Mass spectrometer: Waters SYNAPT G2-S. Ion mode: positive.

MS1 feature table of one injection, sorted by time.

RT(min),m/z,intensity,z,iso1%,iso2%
9.53,507.0511,1.1e3,-,-,-
9.53,149.0256,6.9e2,-,-,-
9.61,162.4269,1.6e3,-,-,-
9.66,162.3784,1.6e3,-,-,-
9.66,162.4377,1.4e3,-,-,-
9.66,162.2134,1.3e3,-,-,-
9.66,162.3654,1.1e3,-,-,-
9.66,162.3529,1.1e3,-,-,-
9.66,162.3249,1.1e3,-,-,-
9.66,162.2056,1.0e3,-,-,-
9.66,162.0928,8.7e2,-,-,-
9.66,264.1250,8.0e2,-,-,-
9.66,162.2380,4.4e2,-,-,-
9.66,371.0629,3.9e2,-,-,-
9.66,614.1780,3.1e2,-,-,-
9.72,162.4618,1.4e3,-,-,-
9.72,342.0132,6.1e2,-,-,-
9.72,268.9772,5.6e2,-,-,-
9.72,537.1652,4.6e2,-,-,-
9.72,837.2464,4.2e2,-,-,-
9.72,515.5344,3.7e2,-,-,-
9.72,285.3331,3.3e2,-,-,-
9.80,458.4704,1.0e3,-,-,-
9.80,114.0665,6.9e2,-,-,-
9.80,237.1958,4.5e2,-,-,-
9.80,415.2476,3.8e2,-,-,-
9.80,430.0913,2.8e2,-,-,-
9.86,170.0926,1.7e3,-,-,-
9.86,371.1103,1.6e3,-,-,-
9.86,187.1437,6.2e2,-,-,-
9.86,247.1652,5.8e2,-,-,-
9.86,323.1972,5.0e2,-,-,-
9.86,503.1047,4.9e2,-,-,-
9.86,297.0231,4.0e2,-,-,-
9.86,512.4125,3.8e2,-,-,-
9.86,152.0483,3.1e2,-,-,-
9.86,109.0766,2.8e2,-,-,-
9.94,333.0855,1.5e3,-,-,-
9.94,209.0117,4.9e2,-,-,-
9.94,177.1125,4.3e2,-,-,-
